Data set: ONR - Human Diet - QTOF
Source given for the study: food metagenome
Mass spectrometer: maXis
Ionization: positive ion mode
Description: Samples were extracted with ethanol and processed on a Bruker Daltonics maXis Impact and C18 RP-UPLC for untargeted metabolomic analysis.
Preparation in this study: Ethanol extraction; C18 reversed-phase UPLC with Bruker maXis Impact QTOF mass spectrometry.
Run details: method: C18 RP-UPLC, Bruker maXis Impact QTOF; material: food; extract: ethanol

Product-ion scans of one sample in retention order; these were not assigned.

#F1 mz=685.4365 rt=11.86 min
strong (>30%): 685.4359

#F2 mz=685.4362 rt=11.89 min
strong (>30%): 685.4364

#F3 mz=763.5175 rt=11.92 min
strong (>30%): 101.0716 457.2336
medium (5-30%): 102.1259 117.9581 164.0085 439.2310 458.2339 459.2442 603.4601 621.4821
weak (<5%): 337.2706 629.4764 704.5450

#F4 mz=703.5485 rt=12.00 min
strong (>30%): 701.5330 703.5482
medium (5-30%): 293.2103 319.2247 383.3140 419.2744 563.4757 564.4570 615.4919 700.5015

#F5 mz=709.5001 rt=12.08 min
strong (>30%): 641.5074 642.5168
medium (5-30%): 117.9569 495.2627 551.3281 573.4788 643.5258 707.1696 707.4881

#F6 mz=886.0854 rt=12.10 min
strong (>30%): 885.5872 886.0834

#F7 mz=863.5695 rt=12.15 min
strong (>30%): 863.5732
medium (5-30%): 860.9200 861.2640 861.4726 861.5975 861.9413
weak (<5%): 798.0350

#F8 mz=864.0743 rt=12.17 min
strong (>30%): 864.0714
medium (5-30%): 860.9277 861.2543 861.4720 861.5900
weak (<5%): 283.2659 861.9357

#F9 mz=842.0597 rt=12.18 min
strong (>30%): 841.5574 842.0608

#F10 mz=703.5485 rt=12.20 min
strong (>30%): 703.5519
medium (5-30%): 293.2145 447.3055 587.4736 615.5024 701.5347
weak (<5%): 253.1106 321.2446 405.2960 448.3165 561.4892

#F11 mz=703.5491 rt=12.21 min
strong (>30%): 703.5496
medium (5-30%): 293.2089 294.2207 321.2405 447.3086
weak (<5%): 80.9484 123.0388 322.2447 384.3181 411.3499 429.0811 439.3827 477.3528 587.4825 615.5060 701.5329

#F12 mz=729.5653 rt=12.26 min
strong (>30%): 685.4347 686.4452 729.5705
medium (5-30%): 321.2437 613.4762 687.4367 727.5493
weak (<5%): 293.2094 447.3109
